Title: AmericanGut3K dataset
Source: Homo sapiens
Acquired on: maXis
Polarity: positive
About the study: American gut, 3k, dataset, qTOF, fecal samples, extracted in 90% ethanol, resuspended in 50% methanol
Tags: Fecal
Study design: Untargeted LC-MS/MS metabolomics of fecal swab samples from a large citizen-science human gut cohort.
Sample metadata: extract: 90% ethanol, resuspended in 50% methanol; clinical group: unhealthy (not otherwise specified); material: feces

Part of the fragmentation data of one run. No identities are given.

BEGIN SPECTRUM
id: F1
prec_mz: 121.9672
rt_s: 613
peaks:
121.966 1.000, 118.306 0.050
END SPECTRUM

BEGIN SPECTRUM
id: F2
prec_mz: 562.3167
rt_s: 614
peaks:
559.386 1.000, 559.516 0.402, 560.386 0.357, 560.509 0.211, 559.458 0.113, 310.308 0.108, 457.295 0.108, 125.089 0.093, 479.347 0.093, 282.283 0.091
500.344 0.085, 299.313 0.083, 234.012 0.080, 294.940 0.080, 515.340 0.078, 526.526 0.078, 353.233 0.068, 491.152 0.068, 559.600 0.068, 479.226 0.065
526.363 0.065, 559.317 0.065
END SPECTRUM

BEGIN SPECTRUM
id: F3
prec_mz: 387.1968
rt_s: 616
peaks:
387.200 1.000, 385.251 0.156, 385.294 0.079, 385.193 0.032, 89.058 0.029, 341.199 0.027, 341.119 0.025, 342.196 0.025, 341.168 0.019
END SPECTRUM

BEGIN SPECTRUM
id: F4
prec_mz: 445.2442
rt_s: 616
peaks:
445.239 1.000, 443.293 0.134, 443.349 0.119, 371.244 0.043, 399.234 0.043, 118.095 0.042, 235.070 0.042, 78.934 0.036, 227.073 0.036, 421.021 0.036
106.946 0.035, 423.777 0.035, 122.982 0.031, 107.967 0.030, 442.348 0.030, 206.109 0.028, 397.013 0.026, 169.045 0.024, 213.115 0.023, 283.150 0.022
END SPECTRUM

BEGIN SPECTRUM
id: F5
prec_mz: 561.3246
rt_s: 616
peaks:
559.379 1.000, 561.327 0.921, 559.514 0.360, 559.326 0.161, 515.301 0.076, 469.325 0.061, 122.983 0.052, 554.532 0.052, 463.356 0.051, 516.325 0.051
125.136 0.049, 493.247 0.049, 163.154 0.048, 124.086 0.047, 263.241 0.047, 161.019 0.045, 87.042 0.044, 303.232 0.044, 479.306 0.044, 282.281 0.042
545.497 0.042, 149.135 0.038
END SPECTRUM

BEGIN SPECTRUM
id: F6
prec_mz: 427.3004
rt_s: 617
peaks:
427.300 1.000, 90.977 0.165, 158.961 0.084, 111.046 0.079, 358.895 0.079, 407.329 0.076, 409.267 0.060, 383.239 0.058, 409.308 0.055, 425.342 0.055
165.094 0.052, 259.138 0.052, 367.201 0.050, 247.023 0.044
END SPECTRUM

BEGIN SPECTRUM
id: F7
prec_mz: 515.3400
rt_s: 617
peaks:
513.327 1.000, 513.264 0.731, 512.522 0.635, 489.800 0.596, 411.284 0.539, 512.830 0.539, 89.061 0.519, 134.959 0.519, 87.043 0.462, 513.503 0.462
123.113 0.442, 430.246 0.423, 457.031 0.423, 228.227 0.404, 256.266 0.385, 377.020 0.385, 424.294 0.385, 457.344 0.385, 183.044 0.365, 258.180 0.365
512.378 0.346, 383.434 0.308
END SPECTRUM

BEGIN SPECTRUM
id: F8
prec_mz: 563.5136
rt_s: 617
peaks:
561.324 1.000, 560.379 0.157, 310.317 0.137, 282.281 0.132, 561.400 0.115, 560.531 0.107, 515.313 0.100, 283.289 0.062, 561.517 0.057, 125.093 0.046
425.683 0.043, 130.083 0.039, 479.330 0.039, 309.339 0.038, 85.095 0.032, 155.111 0.032, 83.085 0.030, 95.088 0.028, 517.325 0.028, 245.230 0.027
263.231 0.027, 266.281 0.027
END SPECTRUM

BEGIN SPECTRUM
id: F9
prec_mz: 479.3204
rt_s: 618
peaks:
479.322 1.000, 98.984 0.215, 90.976 0.078, 314.966 0.055, 477.312 0.055, 241.983 0.054, 311.126 0.049, 142.942 0.046, 308.905 0.042, 476.471 0.042
282.281 0.039, 116.996 0.037, 124.938 0.037, 311.003 0.036, 259.131 0.034, 389.310 0.033, 476.288 0.033, 421.211 0.029, 435.335 0.026, 473.716 0.026
END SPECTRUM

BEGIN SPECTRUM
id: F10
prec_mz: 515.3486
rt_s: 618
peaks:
515.356 1.000, 469.317 0.109, 512.486 0.089, 467.416 0.075, 346.822 0.069, 80.948 0.067, 430.988 0.063, 513.409 0.063, 318.837 0.061, 513.525 0.061
311.136 0.059, 430.030 0.048, 87.043 0.046, 184.896 0.044, 361.192 0.044, 466.990 0.044, 513.306 0.044, 171.146 0.042, 471.343 0.042, 445.362 0.040
315.146 0.038, 473.268 0.038
END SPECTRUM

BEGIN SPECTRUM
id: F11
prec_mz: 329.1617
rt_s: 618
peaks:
90.976 1.000, 327.213 0.817, 118.966 0.567, 244.014 0.550, 260.061 0.467, 327.362 0.383, 235.904 0.317, 240.884 0.317, 313.190 0.317
END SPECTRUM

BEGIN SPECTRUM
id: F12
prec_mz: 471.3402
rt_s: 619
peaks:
469.350 1.000, 469.319 0.678, 469.296 0.661, 469.219 0.576, 448.983 0.542, 424.338 0.526, 155.032 0.492, 464.751 0.492, 405.958 0.458, 469.263 0.441
142.940 0.424, 256.870 0.424, 458.900 0.407, 151.115 0.390, 300.924 0.390, 405.275 0.390, 428.980 0.390, 379.206 0.373, 294.144 0.339, 360.983 0.322
395.316 0.322, 452.323 0.322
END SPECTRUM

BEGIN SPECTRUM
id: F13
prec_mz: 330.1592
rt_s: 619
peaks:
330.161 1.000, 104.069 0.407, 230.111 0.370, 151.113 0.358, 90.980 0.346, 115.963 0.321, 284.158 0.309, 249.033 0.284, 229.157 0.272, 275.077 0.272
162.049 0.259, 159.967 0.235, 174.987 0.222, 106.949 0.210
END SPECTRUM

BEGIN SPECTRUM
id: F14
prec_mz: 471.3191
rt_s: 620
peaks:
469.342 1.000, 161.085 0.812, 453.139 0.729, 468.287 0.708, 115.964 0.667, 371.232 0.604, 467.555 0.583, 435.003 0.521, 468.995 0.500, 117.901 0.458
156.990 0.458, 168.070 0.458, 220.214 0.458, 382.791 0.396, 286.886 0.375, 351.192 0.333, 405.977 0.333
END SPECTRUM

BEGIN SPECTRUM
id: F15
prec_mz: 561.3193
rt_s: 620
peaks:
559.382 1.000, 561.327 0.869, 559.521 0.402, 282.280 0.079, 457.314 0.065, 516.320 0.063, 385.061 0.060, 161.017 0.054, 515.305 0.054, 522.981 0.049
185.130 0.047, 558.378 0.047, 399.227 0.046, 247.895 0.044, 293.043 0.044, 515.265 0.044, 311.240 0.040, 425.131 0.040, 465.389 0.039, 159.988 0.037
368.277 0.037, 457.252 0.037
END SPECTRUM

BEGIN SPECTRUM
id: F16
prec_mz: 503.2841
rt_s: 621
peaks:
503.281 1.000, 501.337 0.208, 457.277 0.158, 168.074 0.080, 500.981 0.073, 157.119 0.060, 415.199 0.058, 501.378 0.058, 418.981 0.050, 437.180 0.050
459.230 0.050, 458.278 0.045, 474.196 0.045
END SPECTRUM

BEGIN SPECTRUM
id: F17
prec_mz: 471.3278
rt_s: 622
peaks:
471.329 1.000, 244.985 0.052, 163.123 0.045, 384.013 0.045, 386.990 0.045, 245.155 0.036, 425.345 0.036, 469.383 0.036, 379.310 0.034, 451.335 0.034
467.123 0.034, 468.538 0.034, 468.378 0.032
END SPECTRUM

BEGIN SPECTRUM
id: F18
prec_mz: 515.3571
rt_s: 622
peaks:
515.353 1.000, 512.492 0.121, 257.048 0.118, 489.804 0.115, 429.260 0.091, 512.391 0.089, 513.380 0.089, 381.809 0.086, 353.166 0.083, 512.267 0.080
432.367 0.077, 467.350 0.077, 358.203 0.071, 455.229 0.071, 94.089 0.068, 433.011 0.065, 142.030 0.062, 284.268 0.062, 411.274 0.062, 341.195 0.059
459.318 0.059, 472.301 0.059
END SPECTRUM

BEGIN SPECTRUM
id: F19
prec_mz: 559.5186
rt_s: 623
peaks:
559.521 1.000, 87.044 0.212, 457.277 0.127, 557.468 0.103, 556.417 0.094, 117.026 0.081, 557.376 0.078, 411.269 0.076, 203.129 0.074, 515.313 0.074
302.282 0.067, 515.057 0.060, 101.095 0.058, 206.113 0.058, 133.100 0.052, 424.828 0.052, 556.371 0.052, 371.211 0.051, 225.041 0.049, 284.261 0.049
271.149 0.047, 396.256 0.047
END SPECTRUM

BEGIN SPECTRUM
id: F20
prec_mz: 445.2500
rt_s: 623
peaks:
443.330 1.000, 443.297 0.984, 341.192 0.817, 399.245 0.633, 107.965 0.467, 390.736 0.450, 191.148 0.434, 261.181 0.417, 399.204 0.417, 137.097 0.400
360.029 0.367, 430.088 0.333, 437.990 0.333, 400.243 0.300, 442.971 0.300, 381.713 0.267
END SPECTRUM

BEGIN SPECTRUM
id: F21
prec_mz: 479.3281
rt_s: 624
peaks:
479.322 1.000, 413.762 0.071, 190.899 0.065, 169.053 0.063, 98.982 0.059, 345.086 0.051, 400.271 0.045, 476.991 0.045, 405.809 0.043, 124.938 0.035
226.039 0.035, 235.893 0.035, 343.138 0.035, 372.138 0.035
END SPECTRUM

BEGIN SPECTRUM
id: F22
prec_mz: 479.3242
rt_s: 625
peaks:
479.326 1.000, 477.324 0.093, 98.983 0.071, 149.138 0.061, 178.010 0.059, 437.052 0.057, 90.974 0.055, 261.154 0.048, 311.043 0.048, 116.996 0.046
476.484 0.046, 311.134 0.042, 432.912 0.042, 435.357 0.042, 476.274 0.042, 161.018 0.038, 89.055 0.036, 187.077 0.036, 453.352 0.034
END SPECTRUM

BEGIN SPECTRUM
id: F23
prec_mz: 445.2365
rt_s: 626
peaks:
445.241 1.000, 443.323 0.212, 399.236 0.195, 443.295 0.168, 158.965 0.070, 267.083 0.053, 107.964 0.051, 109.104 0.051, 353.681 0.051, 400.229 0.039
357.193 0.037, 264.092 0.034, 341.246 0.034, 402.219 0.034, 283.148 0.032, 165.085 0.027
END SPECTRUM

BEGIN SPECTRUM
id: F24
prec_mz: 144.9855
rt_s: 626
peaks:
121.966 1.000, 144.982 0.239, 131.964 0.107
END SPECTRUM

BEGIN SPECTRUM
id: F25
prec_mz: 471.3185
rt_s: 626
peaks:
454.970 1.000, 82.072 0.744, 407.010 0.638, 133.083 0.617, 443.930 0.617, 455.271 0.553, 262.928 0.511, 277.172 0.511, 385.186 0.511, 431.425 0.511
469.413 0.511, 262.899 0.489, 275.817 0.489, 450.120 0.468, 468.249 0.447, 468.343 0.426, 337.268 0.404, 469.180 0.404, 465.132 0.383, 468.386 0.383
383.282 0.362, 464.658 0.362
END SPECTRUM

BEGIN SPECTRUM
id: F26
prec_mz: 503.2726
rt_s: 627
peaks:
503.278 1.000, 457.282 0.158, 399.227 0.125, 501.328 0.106, 437.188 0.092, 80.947 0.089, 402.982 0.089, 401.228 0.075, 305.248 0.067, 407.233 0.067
133.103 0.064, 455.983 0.056, 501.739 0.053, 334.350 0.050, 498.766 0.050, 473.177 0.044, 501.520 0.044
END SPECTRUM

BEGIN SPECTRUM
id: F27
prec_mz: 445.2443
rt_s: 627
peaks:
445.241 1.000, 443.300 0.225, 399.234 0.190, 244.970 0.078, 90.977 0.065, 191.023 0.065, 300.188 0.065, 405.980 0.057, 407.080 0.057, 386.308 0.053
389.204 0.053, 442.427 0.051, 180.030 0.045, 443.343 0.043, 443.227 0.039, 341.185 0.037, 392.724 0.037, 393.208 0.037, 440.989 0.037
END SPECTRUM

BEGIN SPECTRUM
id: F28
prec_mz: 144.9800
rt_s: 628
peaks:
121.966 1.000, 144.981 0.213, 131.962 0.126, 123.971 0.024
END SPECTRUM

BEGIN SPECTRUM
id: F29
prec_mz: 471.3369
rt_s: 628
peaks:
267.871 1.000, 429.999 1.000, 468.366 0.738, 398.002 0.666, 156.991 0.643, 457.294 0.643, 348.760 0.619, 123.115 0.571, 327.174 0.571, 465.198 0.548
469.313 0.548, 329.969 0.524, 373.127 0.524, 469.361 0.524, 468.405 0.500, 257.113 0.476, 267.209 0.476, 427.267 0.452, 217.978 0.429, 386.951 0.429
410.997 0.429, 213.135 0.405
END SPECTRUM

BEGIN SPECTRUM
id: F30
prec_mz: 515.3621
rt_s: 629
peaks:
487.395 1.000, 279.091 0.889, 512.514 0.861, 513.309 0.833, 84.043 0.805, 133.084 0.777, 467.237 0.750, 226.957 0.722, 378.985 0.694, 338.338 0.666
293.206 0.639, 312.998 0.583, 468.966 0.583, 513.383 0.583, 336.806 0.555, 513.133 0.555, 317.140 0.528, 479.341 0.528, 513.486 0.528, 316.822 0.500
308.965 0.472, 348.175 0.472
END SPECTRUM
